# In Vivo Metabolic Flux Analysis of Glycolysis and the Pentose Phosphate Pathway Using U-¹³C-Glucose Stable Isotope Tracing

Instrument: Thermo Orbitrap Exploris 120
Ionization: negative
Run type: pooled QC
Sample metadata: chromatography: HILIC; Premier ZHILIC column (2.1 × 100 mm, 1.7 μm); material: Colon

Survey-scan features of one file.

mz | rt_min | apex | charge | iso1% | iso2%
193.035 | 5.24 | 7.7e5 | - | - | -
272.089 | 5.24 | 4.6e5 | - | - | -
308.072 | 5.24 | 3.2e5 | - | - | -
288.066 | 5.24 | 2.1e5 | - | - | -
100.934 | 5.24 | 2.0e6 | - | - | -
133.034 | 5.24 | 1.6e6 | - | - | -
128.035 | 5.24 | 1.1e6 | - | - | -
328.059 | 5.24 | 6.7e5 | - | - | -
301.065 | 5.24 | 6.4e5 | 1 | 12 | -
303.024 | 5.24 | 5.6e5 | - | - | -
309.032 | 5.24 | 5.1e5 | 1 | 14 | -
331.014 | 5.24 | 3.6e5 | 1 | 10 | -
344.032 | 5.24 | 3.1e5 | - | - | -
325.006 | 5.24 | 2.9e5 | - | - | -
325.991 | 5.24 | 2.5e5 | - | - | -
342.969 | 5.24 | 2.4e5 | - | - | -
323.047 | 5.24 | 2.1e5 | - | - | -
346.987 | 5.25 | 3.5e5 | - | - | -
247.971 | 5.25 | 2.8e5 | - | - | -
124.007 | 5.25 | 3.4e5 | - | - | -
272.054 | 5.25 | 2.7e5 | - | - | -
265.083 | 5.25 | 2.6e5 | - | - | -
274.105 | 5.26 | 8.8e5 | 1 | 13 | -
179.056 | 5.26 | 6.9e5 | - | - | -
176.895 | 5.26 | 2.3e5 | - | - | -
133.014 | 5.26 | 1.9e6 | - | - | -
116.929 | 5.26 | 1.8e6 | - | - | -
636.199 | 5.26 | 8.9e5 | 1 | 26 | 9
195.906 | 5.26 | 5.9e5 | 1 | 13 | -
243.062 | 5.26 | 5.1e5 | 1 | 10 | -
114.020 | 5.26 | 4.5e5 | - | - | -
192.911 | 5.26 | 2.5e5 | - | - | -
231.099 | 5.27 | 3.0e5 | 1 | 12 | -
154.012 | 5.27 | 2.4e5 | - | - | -
217.008 | 5.27 | 2.1e5 | - | - | -
179.056 | 5.27 | 6.5e5 | 1 | 9 | -
134.895 | 5.28 | 1.2e6 | - | - | -
141.017 | 5.28 | 6.5e5 | - | - | -
136.892 | 5.28 | 4.0e5 | - | - | -
316.115 | 5.28 | 2.5e5 | 1 | 12 | -
236.953 | 5.28 | 2.2e5 | - | - | -
334.126 | 5.28 | 1.5e6 | 1 | 17 | 2
236.015 | 5.28 | 2.1e5 | - | - | -
200.056 | 5.29 | 1.2e6 | 1 | 11 | -
195.051 | 5.29 | 5.6e5 | - | - | -
170.046 | 5.29 | 4.1e5 | - | - | -
156.067 | 5.29 | 2.4e5 | - | - | -
478.048 | 5.29 | 5.7e5 | - | - | -
614.124 | 5.29 | 2.8e5 | 1 | 25 | -
504.077 | 5.30 | 4.8e5 | 1 | 21 | -
377.114 | 5.30 | 3.9e5 | - | - | -
494.022 | 5.30 | 2.1e5 | 1 | 21 | -
382.995 | 5.30 | 2.8e5 | - | - | -
500.030 | 5.30 | 2.2e5 | - | - | -
345.010 | 5.30 | 9.4e5 | - | - | -
669.046 | 5.30 | 8.1e5 | 1 | 23 | 5
630.112 | 5.30 | 4.9e5 | 1 | 20 | -
360.984 | 5.30 | 4.5e5 | - | - | -
401.006 | 5.30 | 4.4e5 | 1 | 8 | -
351.120 | 5.30 | 2.9e5 | - | - | -
500.931 | 5.30 | 2.1e5 | - | - | -
515.056 | 5.30 | 2.1e5 | 1 | 20 | -
658.162 | 5.30 | 2.0e5 | 1 | 20 | -
128.035 | 5.31 | 1.8e6 | - | - | -
287.982 | 5.31 | 1.6e6 | - | - | -
170.046 | 5.31 | 1.1e6 | 1 | 8 | -
144.067 | 5.31 | 4.4e5 | - | - | -
175.044 | 5.31 | 4.2e5 | - | - | -
685.020 | 5.31 | 3.3e5 | 1 | 16 | -
442.987 | 5.31 | 3.1e5 | 1 | 15 | -
253.050 | 5.31 | 4.4e5 | 1 | 11 | -
427.014 | 5.31 | 2.6e5 | - | - | -
259.013 | 5.32 | 1.6e6 | 1 | 8 | 4
89.024 | 5.32 | 9.2e5 | - | - | -
333.059 | 5.32 | 2.3e5 | - | - | -
304.115 | 5.33 | 6.6e5 | 1 | 14 | -
239.034 | 5.33 | 6.1e5 | 1 | 8 | 7
261.016 | 5.33 | 2.9e5 | - | - | -
520.059 | 5.33 | 2.6e5 | - | - | -
329.060 | 5.34 | 3.6e5 | 1 | 17 | -
156.030 | 5.34 | 2.0e6 | 1 | 7 | -
112.052 | 5.34 | 6.6e5 | - | - | -
146.046 | 5.34 | 4.7e5 | - | - | -
274.966 | 5.34 | 3.3e5 | 1 | 24 | -
115.004 | 5.35 | 2.0e6 | - | - | -
112.040 | 5.35 | 5.9e5 | 1 | 7 | -
371.071 | 5.35 | 4.7e5 | 1 | 14 | -
70.030 | 5.35 | 2.1e5 | - | - | -
259.018 | 5.35 | 2.2e5 | - | - | -
112.052 | 5.35 | 6.1e5 | - | - | -
182.043 | 5.35 | 4.6e5 | 1 | 8 | -
160.062 | 5.36 | 1.5e6 | 1 | 7 | -
182.044 | 5.36 | 6.5e5 | 1 | 6 | -
142.051 | 5.36 | 2.5e5 | 1 | 9 | -
89.024 | 5.37 | 7.8e5 | - | - | -
133.014 | 5.37 | 1.6e6 | - | - | -
382.100 | 5.37 | 1.2e6 | 1 | 14 | -
134.895 | 5.37 | 1.2e6 | - | - | -
323.146 | 5.37 | 7.9e5 | 1 | 15 | -
195.906 | 5.37 | 6.8e5 | - | - | -
337.078 | 5.37 | 6.0e5 | 1 | 13 | -
272.883 | 5.37 | 5.0e5 | - | - | -
117.929 | 5.37 | 3.6e5 | - | - | -
201.026 | 5.37 | 3.0e5 | 1 | 9 | 16
172.958 | 5.37 | 2.0e5 | - | - | -
141.017 | 5.38 | 7.3e5 | - | - | -
154.947 | 5.38 | 2.9e5 | - | - | -
685.030 | 5.38 | 2.3e5 | - | - | -
192.911 | 5.38 | 2.2e5 | - | - | -
101.024 | 5.38 | 2.1e6 | - | - | -
217.003 | 5.38 | 8.1e5 | - | - | -
663.048 | 5.38 | 7.9e5 | 1 | 20 | 8
200.950 | 5.39 | 2.6e5 | - | - | -
161.046 | 5.39 | 2.4e5 | - | - | -
171.006 | 5.39 | 1.6e6 | - | - | -
200.950 | 5.40 | 1.2e6 | 1 | 5 | -
156.960 | 5.40 | 3.1e5 | - | - | -
226.929 | 5.40 | 2.9e5 | - | - | -
480.184 | 5.40 | 2.4e5 | 1 | 26 | -
244.940 | 5.40 | 2.3e5 | - | - | -
133.014 | 5.41 | 1.7e6 | - | - | -
178.884 | 5.41 | 7.6e5 | - | - | -
193.026 | 5.41 | 5.8e5 | - | - | -
96.970 | 5.41 | 5.5e5 | - | - | -
87.009 | 5.41 | 5.2e5 | - | - | -
212.963 | 5.41 | 7.1e5 | - | - | -
317.028 | 5.41 | 3.2e5 | - | - | -
558.998 | 5.41 | 3.0e5 | - | - | -
509.091 | 5.41 | 2.9e5 | - | - | -
574.972 | 5.41 | 2.6e5 | - | - | -
495.042 | 5.41 | 2.5e5 | - | - | -
248.984 | 5.41 | 2.2e5 | - | - | -
258.038 | 5.42 | 1.7e6 | 1 | 6 | -
178.884 | 5.42 | 1.6e6 | - | - | -
365.002 | 5.42 | 1.5e6 | 1 | 8 | -
391.033 | 5.42 | 1.3e6 | 1 | 12 | -
537.016 | 5.42 | 1.0e6 | 1 | 8 | -
234.911 | 5.42 | 8.7e5 | - | - | -
363.033 | 5.42 | 5.7e5 | - | - | -
380.976 | 5.42 | 5.4e5 | - | - | -
552.990 | 5.42 | 4.2e5 | - | - | -
752.060 | 5.42 | 4.0e5 | - | - | -
194.900 | 5.42 | 3.0e5 | - | - | -
408.047 | 5.42 | 2.3e5 | - | - | -
595.021 | 5.42 | 2.2e5 | 1 | 46 | -
580.047 | 5.42 | 2.2e5 | - | - | -
731.013 | 5.42 | 2.1e5 | - | - | -
217.016 | 5.42 | 2.0e5 | - | - | -
230.973 | 5.42 | 2.0e5 | - | - | -
268.937 | 5.42 | 1.7e6 | - | - | -
402.987 | 5.42 | 1.0e6 | - | - | -
250.973 | 5.42 | 8.5e5 | - | - | -
197.895 | 5.42 | 6.7e5 | - | - | -
384.977 | 5.42 | 5.5e5 | - | - | -
209.030 | 5.42 | 3.6e5 | - | - | -
423.008 | 5.42 | 3.2e5 | - | - | -
822.052 | 5.42 | 2.9e5 | 1 | 34 | -
312.888 | 5.42 | 2.3e5 | - | - | -
179.884 | 5.42 | 2.0e5 | - | - | -
538.979 | 5.43 | 3.5e5 | - | - | -
374.086 | 5.43 | 2.9e5 | - | - | -
502.912 | 5.43 | 2.8e5 | - | - | -
424.971 | 5.43 | 2.8e5 | - | - | -
304.115 | 5.43 | 2.6e5 | - | - | -
253.050 | 5.43 | 2.5e5 | - | - | -
972.083 | 5.43 | 2.1e5 | 1 | 36 | -
800.070 | 5.43 | 1.7e6 | 1 | 24 | 9
328.937 | 5.43 | 1.3e6 | 1 | 11 | -
211.001 | 5.43 | 1.2e6 | - | - | -
303.049 | 5.43 | 8.6e5 | - | - | -
816.044 | 5.43 | 6.7e5 | - | - | -
216.985 | 5.43 | 2.7e5 | - | - | -
409.043 | 5.44 | 9.0e5 | 1 | 18 | -
364.950 | 5.44 | 8.6e5 | - | - | -
738.116 | 5.44 | 5.0e5 | - | - | -
390.036 | 5.44 | 3.3e5 | - | - | -
459.031 | 5.44 | 2.4e5 | - | - | -
402.995 | 5.44 | 1.3e6 | - | - | -
89.024 | 5.44 | 9.6e5 | - | - | -
202.969 | 5.44 | 6.1e5 | - | - | -
400.971 | 5.44 | 4.9e5 | - | - | -
858.075 | 5.44 | 2.4e5 | - | - | -
563.068 | 5.44 | 2.4e5 | - | - | -
301.033 | 5.44 | 2.1e5 | - | - | -
519.054 | 5.44 | 1.5e6 | 1 | 14 | -
302.534 | 5.44 | 9.1e5 | 2 | 19 | -
216.945 | 5.44 | 6.6e5 | - | - | -
382.961 | 5.44 | 4.5e5 | - | - | -
151.520 | 5.44 | 3.9e5 | - | - | -
298.024 | 5.44 | 3.5e5 | - | - | -
838.026 | 5.44 | 2.4e5 | - | - | -
644.030 | 5.45 | 9.0e5 | 1 | 23 | 10
399.010 | 5.45 | 8.2e5 | - | - | -
577.058 | 5.45 | 5.9e5 | - | - | -
684.051 | 5.45 | 5.7e5 | - | - | -
494.047 | 5.45 | 4.2e5 | - | - | -
210.008 | 5.45 | 3.8e5 | - | - | -
111.020 | 5.45 | 3.2e5 | - | - | -
541.035 | 5.45 | 2.2e5 | - | - | -
74.025 | 5.45 | 2.0e5 | - | - | -
202.079 | 5.45 | 1.9e6 | 1 | 13 | -
954.121 | 5.45 | 1.5e6 | 1 | 29 | 9
203.087 | 5.45 | 9.8e5 | - | - | -
976.103 | 5.45 | 5.9e5 | 1 | 39 | -
201.071 | 5.45 | 5.4e5 | - | - | -
265.148 | 5.45 | 3.9e5 | - | - | -
798.054 | 5.45 | 2.7e5 | - | - | -
164.905 | 5.45 | 2.6e5 | - | - | -
181.900 | 5.45 | 2.2e5 | - | - | -
180.900 | 5.46 | 1.8e6 | - | - | -
194.906 | 5.46 | 1.3e6 | - | - | -
179.892 | 5.46 | 1.1e6 | - | - | -
165.040 | 5.46 | 7.1e5 | - | - | -
131.035 | 5.46 | 4.7e5 | - | - | -
992.076 | 5.46 | 2.4e5 | - | - | -
380.945 | 5.46 | 1.6e6 | 1 | 9 | -
133.014 | 5.46 | 1.5e6 | - | - | -
398.955 | 5.46 | 1.3e6 | 1 | 6 | -
269.916 | 5.46 | 1.3e6 | 1 | 23 | -
314.019 | 5.46 | 1.3e6 | 1 | 12 | -
228.957 | 5.46 | 7.0e5 | - | - | -
242.034 | 5.46 | 5.9e5 | - | - | -
361.018 | 5.46 | 4.5e5 | - | - | -
220.895 | 5.46 | 4.4e5 | - | - | -
197.903 | 5.46 | 4.1e5 | - | - | -
232.895 | 5.46 | 3.1e5 | - | - | -
544.039 | 5.46 | 3.1e5 | - | - | -
250.905 | 5.46 | 2.8e5 | - | - | -
106.981 | 5.46 | 2.3e5 | - | - | -
365.990 | 5.46 | 2.0e5 | - | - | -
446.965 | 5.47 | 1.5e6 | 1 | 18 | -
248.957 | 5.47 | 8.2e5 | - | - | -
266.922 | 5.47 | 6.6e5 | - | - | -
717.069 | 5.47 | 6.3e5 | 1 | 27 | -
246.968 | 5.47 | 2.7e5 | - | - | -
733.043 | 5.47 | 2.6e5 | - | - | -
1043.134 | 5.47 | 2.6e5 | - | - | -
180.900 | 5.47 | 2.0e6 | - | - | -
369.022 | 5.47 | 1.1e6 | 1 | 13 | -
192.900 | 5.47 | 1.0e6 | - | - | -
112.052 | 5.47 | 6.9e5 | - | - | -
87.045 | 5.47 | 3.9e5 | - | - | -
348.037 | 5.47 | 3.9e5 | - | - | -
539.020 | 5.47 | 3.5e5 | - | - | -
788.090 | 5.47 | 3.4e5 | 1 | 34 | -
174.947 | 5.47 | 3.2e5 | - | - | -
103.004 | 5.47 | 2.2e5 | - | - | -
116.929 | 5.48 | 1.5e6 | - | - | -
117.019 | 5.48 | 1.3e6 | - | - | -
179.892 | 5.48 | 1.2e6 | - | - | -
384.996 | 5.48 | 5.3e5 | 1 | 13 | -
472.063 | 5.48 | 3.4e5 | - | - | -
154.018 | 5.48 | 3.2e5 | - | - | -
217.980 | 5.48 | 2.8e5 | - | - | -
566.027 | 5.48 | 2.2e5 | - | - | -
399.974 | 5.48 | 1.6e6 | 1 | 7 | -
136.007 | 5.48 | 9.5e5 | - | - | -
648.096 | 5.48 | 7.1e5 | 1 | 20 | -
588.009 | 5.48 | 2.4e5 | - | - | -
80.965 | 5.48 | 2.0e5 | - | - | -
752.132 | 5.49 | 5.9e5 | 1 | 27 | 8
87.009 | 5.49 | 5.6e5 | - | - | -
254.991 | 5.49 | 4.2e5 | - | - | -
195.906 | 5.49 | 4.1e5 | - | - | -
601.106 | 5.49 | 2.8e5 | 1 | 15 | -
199.001 | 5.49 | 2.4e5 | - | - | -
239.962 | 5.49 | 9.1e5 | - | - | -
426.013 | 5.49 | 3.1e5 | - | - | -
255.936 | 5.49 | 2.9e5 | - | - | -
481.050 | 5.49 | 1.1e6 | 1 | 18 | 4
274.104 | 5.49 | 6.0e5 | 1 | 10 | -
101.024 | 5.49 | 4.8e5 | 1 | 8 | -
174.041 | 5.50 | 6.9e5 | - | - | -
128.035 | 5.50 | 4.8e5 | - | - | -
251.004 | 5.50 | 2.8e5 | - | - | -
273.966 | 5.50 | 2.4e5 | - | - | -
530.068 | 5.50 | 2.4e5 | - | - | -
243.099 | 5.50 | 2.6e5 | - | - | -
89.024 | 5.51 | 1.2e6 | - | - | -
184.955 | 5.51 | 5.9e5 | 1 | 6 | -
179.056 | 5.51 | 5.5e5 | - | - | -
103.040 | 5.51 | 2.9e5 | - | - | -
136.892 | 5.51 | 2.8e5 | - | - | -
363.038 | 5.51 | 2.5e5 | - | - | -
246.955 | 5.51 | 3.7e5 | - | - | -
337.056 | 5.51 | 2.9e5 | 1 | 13 | -
101.024 | 5.52 | 6.6e5 | - | - | -
112.052 | 5.52 | 6.0e5 | - | - | -
117.929 | 5.52 | 2.8e5 | - | - | -
313.044 | 5.52 | 2.5e5 | - | - | -
115.004 | 5.53 | 8.1e5 | - | - | -
71.014 | 5.53 | 3.1e5 | - | - | -
138.980 | 5.53 | 2.2e5 | - | - | -
272.883 | 5.53 | 2.5e5 | - | - | -
211.001 | 5.53 | 2.1e5 | - | - | -
429.058 | 5.53 | 4.3e5 | 1 | 14 | -
270.968 | 5.53 | 2.9e5 | - | - | -
154.947 | 5.53 | 2.5e5 | - | - | -
87.009 | 5.54 | 4.6e5 | - | - | -
160.025 | 5.54 | 4.4e5 | - | - | -
192.023 | 5.54 | 1.1e6 | - | - | -
171.006 | 5.54 | 2.3e5 | - | - | -
172.955 | 5.55 | 5.9e5 | - | - | -
112.012 | 5.55 | 4.5e5 | - | - | -
495.029 | 5.55 | 2.7e5 | - | - | -
100.934 | 5.55 | 2.4e5 | - | - | -
75.009 | 5.55 | 2.1e6 | 1 | 3 | -
423.022 | 5.55 | 1.5e6 | 1 | 11 | 5
306.940 | 5.55 | 1.2e6 | 1 | 13 | -
85.004 | 5.55 | 6.8e5 | - | - | -
437.034 | 5.55 | 6.7e5 | 1 | 12 | -
165.040 | 5.55 | 5.6e5 | - | - | -
563.078 | 5.55 | 5.4e5 | - | - | -
422.026 | 5.55 | 3.7e5 | - | - | -
144.923 | 5.55 | 3.1e5 | - | - | -
88.988 | 5.55 | 2.1e5 | - | - | -
89.024 | 5.56 | 1.6e6 | - | - | -
432.984 | 5.56 | 1.5e6 | 1 | 13 | -
599.076 | 5.56 | 3.7e5 | 1 | 14 | -
667.126 | 5.56 | 2.5e5 | - | - | -
843.111 | 5.56 | 2.4e5 | - | - | -
445.020 | 5.56 | 2.3e5 | - | - | -
577.094 | 5.56 | 9.8e5 | 1 | 22 | -
85.029 | 5.56 | 8.4e5 | - | - | -
112.052 | 5.56 | 6.2e5 | - | - | -
591.075 | 5.56 | 2.8e5 | 1 | 38 | -
474.995 | 5.57 | 1.3e6 | 1 | 14 | -
544.084 | 5.57 | 8.0e5 | 1 | 18 | -
451.049 | 5.57 | 6.9e5 | 1 | 21 | -
459.033 | 5.57 | 5.1e5 | 1 | 24 | -
791.035 | 5.57 | 5.1e5 | 1 | 22 | -
103.004 | 5.57 | 4.4e5 | - | - | -
340.995 | 5.57 | 3.7e5 | - | - | -
246.992 | 5.57 | 3.3e5 | - | - | -
375.070 | 5.57 | 3.1e5 | - | - | -
755.042 | 5.57 | 2.3e5 | - | - | -
633.120 | 5.57 | 1.6e6 | 1 | 21 | -
420.930 | 5.57 | 1.1e6 | 1 | 21 | 8
340.958 | 5.57 | 9.8e5 | 1 | 7 | -
529.018 | 5.57 | 8.8e5 | 1 | 23 | 22
489.011 | 5.57 | 8.1e5 | 1 | 21 | -
663.048 | 5.57 | 7.6e5 | 1 | 21 | -
997.114 | 5.57 | 7.0e5 | 1 | 35 | -
779.178 | 5.57 | 5.6e5 | 1 | 21 | -
435.054 | 5.57 | 5.6e5 | 1 | 18 | -
547.029 | 5.57 | 5.5e5 | 1 | 18 | -
517.073 | 5.57 | 4.6e5 | 1 | 16 | -
511.008 | 5.57 | 4.2e5 | 1 | 24 | -
88.040 | 5.57 | 4.0e5 | - | - | -
322.994 | 5.57 | 4.0e5 | - | - | -
180.900 | 5.57 | 3.7e5 | - | - | -
1013.087 | 5.57 | 3.6e5 | 1 | 33 | -
731.097 | 5.57 | 3.4e5 | - | - | -
409.043 | 5.57 | 2.7e5 | - | - | -
535.144 | 5.57 | 2.5e5 | - | - | -
1035.069 | 5.57 | 2.2e5 | - | - | -
769.053 | 5.58 | 1.3e6 | 1 | 23 | 12
202.079 | 5.58 | 1.3e6 | - | - | -
328.034 | 5.58 | 1.1e6 | 1 | 10 | -
325.031 | 5.58 | 8.5e5 | 1 | 14 | -
413.025 | 5.58 | 5.5e5 | - | - | -
775.061 | 5.58 | 5.2e5 | 1 | 30 | -
1019.095 | 5.58 | 3.4e5 | 1 | 31 | -
550.111 | 5.58 | 3.3e5 | - | - | -
207.992 | 5.58 | 2.6e5 | - | - | -
525.018 | 5.58 | 1.1e6 | - | - | -
165.040 | 5.58 | 8.1e5 | 1 | 8 | -
415.041 | 5.58 | 5.4e5 | - | - | -
173.009 | 5.58 | 4.5e5 | - | - | -
321.005 | 5.58 | 4.0e5 | - | - | -
273.038 | 5.58 | 3.9e5 | - | - | -
209.030 | 5.58 | 2.8e5 | - | - | -
306.932 | 5.58 | 2.1e5 | - | - | -
282.029 | 5.58 | 1.7e6 | 1 | 9 | 7
193.026 | 5.58 | 6.3e5 | - | - | -
302.994 | 5.58 | 4.5e5 | - | - | -
607.022 | 5.59 | 8.2e5 | - | - | -
274.872 | 5.59 | 5.9e5 | - | - | -
382.961 | 5.59 | 5.3e5 | - | - | -
622.996 | 5.59 | 2.9e5 | - | - | -
629.003 | 5.59 | 2.5e5 | - | - | -
362.986 | 5.59 | 1.3e6 | 1 | 5 | -
460.963 | 5.59 | 7.9e5 | - | - | -
378.960 | 5.59 | 4.4e5 | - | - | -
731.135 | 5.59 | 3.9e5 | - | - | -
179.884 | 5.59 | 3.2e5 | - | - | -
322.984 | 5.59 | 3.2e5 | - | - | -
182.997 | 5.59 | 2.7e5 | - | - | -
152.986 | 5.60 | 8.0e5 | - | - | -
198.893 | 5.60 | 5.9e5 | - | - | -
265.148 | 5.60 | 4.3e5 | - | - | -
476.937 | 5.60 | 3.6e5 | - | - | -
438.981 | 5.60 | 3.5e5 | - | - | -
202.969 | 5.60 | 3.1e5 | - | - | -
296.820 | 5.60 | 3.1e5 | - | - | -
105.019 | 5.60 | 2.9e5 | - | - | -
280.013 | 5.60 | 2.5e5 | - | - | -
336.888 | 5.60 | 2.1e5 | - | - | -
558.940 | 5.60 | 2.1e5 | - | - | -
462.927 | 5.60 | 1.9e6 | 1 | 8 | -
